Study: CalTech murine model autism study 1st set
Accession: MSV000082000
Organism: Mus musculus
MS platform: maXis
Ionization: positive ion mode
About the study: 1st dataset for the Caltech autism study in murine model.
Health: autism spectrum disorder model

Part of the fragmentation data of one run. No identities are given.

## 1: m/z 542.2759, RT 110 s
542.2747 <100> 540.7593 <7> 540.6363 <5> 540.4892 <5> 540.2692 <6> 540.2313 <5>
539.7352 <7> 539.6152 <5> 539.3029 <10> 539.2484 <7> 539.2143 <8> 538.9637 <6>
507.7616 <7> 507.5055 <6> 498.0290 <7> 392.7219 <6> 226.1006 <5> 155.0805 <5>
129.1008 <10> 86.0953 <6> 84.0803 <9> 84.0443 <10>

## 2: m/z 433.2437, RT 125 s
433.2470 <100> 410.0230 <7> 382.2202 <7> 362.2093 <16> 357.1484 <8> 334.1698 <8>
316.1590 <7> 308.0853 <7> 265.1525 <18> 244.1307 <10> 237.9925 <9> 226.1289 <8>
207.0241 <7> 205.0970 <7> 197.1326 <7> 173.1294 <8> 169.0936 <24> 141.1017 <19>
134.0420 <11> 129.1040 <8> 120.0755 <15> 86.0953 <14>

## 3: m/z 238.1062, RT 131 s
238.1086 <45> 221.9466 <3> 221.0970 <4> 220.1003 <6> 200.0459 <6> 195.0609 <5>
193.1077 <14> 192.1002 <100> 168.9276 <4> 166.0876 <7> 149.0610 <6> 146.0617 <9>
131.0821 <4> 121.0834 <7> 120.0792 <94> 117.0746 <4>

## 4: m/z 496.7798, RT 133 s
496.7823 <100> 495.2744 <8> 493.7650 <4> 447.7512 <11> 447.2444 <15> 364.1894 <9>
316.1686 <3> 276.1692 <4> 268.1700 <3> 251.1014 <7> 245.1869 <10> 223.1061 <12>
197.1335 <6> 169.0953 <7> 141.1041 <8> 130.0503 <4> 129.1012 <16> 121.0925 <3>
120.0785 <6> 117.0666 <3> 88.0373 <3> 86.0977 <11>

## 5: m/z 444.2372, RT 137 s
442.2053 <17> 441.7564 <16> 441.2282 <15> 433.0147 <13> 372.1079 <14> 370.2239 <12>
369.2041 <18> 321.1928 <19> 320.6751 <23> 320.1731 <25> 294.1760 <17> 273.7447 <14>
249.1230 <46> 221.1235 <100> 199.1040 <32> 193.0889 <12> 176.1066 <16> 166.0875 <24>
122.0281 <14> 101.0714 <19> 89.0402 <12> 86.0985 <16>

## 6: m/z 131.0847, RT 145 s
131.0848 <100> 113.9622 <5> 90.0559 <4> 86.0949 <7>

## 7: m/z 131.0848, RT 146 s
131.0852 <100> 129.0694 <4> 115.0566 <7> 113.9639 <10> 100.9441 <6> 95.0871 <6>
90.0527 <4> 86.0970 <11>

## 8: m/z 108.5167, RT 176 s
98.5111 <100> 97.5159 <10> 87.0061 <9> 77.9957 <9>

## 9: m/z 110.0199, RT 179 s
107.0165 <13> 99.0126 <16> 97.0121 <15> 88.0052 <17> 87.0033 <100> 86.0033 <9>

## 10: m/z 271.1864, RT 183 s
271.1869 <100> 269.2099 <6> 269.1640 <6> 264.9227 <5> 263.0724 <6> 256.2621 <7>
255.1605 <10> 251.1964 <6> 246.9829 <6> 229.0155 <6> 227.0403 <9> 216.9907 <9>
195.1401 <20> 189.9427 <7> 161.0461 <7> 151.1510 <5> 149.1344 <10> 143.1017 <7>
121.1008 <9> 83.0139 <10>

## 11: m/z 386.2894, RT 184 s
386.2922 <100> 384.2625 <6> 368.2626 <6> 356.9935 <6> 351.2109 <6> 306.0957 <8>
284.9199 <6> 274.0945 <7> 266.0929 <6> 252.1774 <6> 221.0486 <9> 186.0734 <5>
165.1609 <5> 158.0280 <6> 152.9417 <7> 136.0615 <12> 133.0515 <7> 129.0772 <8>
121.0992 <9> 120.0823 <6> 85.0290 <44> 83.0834 <10>

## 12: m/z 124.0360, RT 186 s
124.0383 <26> 118.9775 <24> 112.0169 <100>
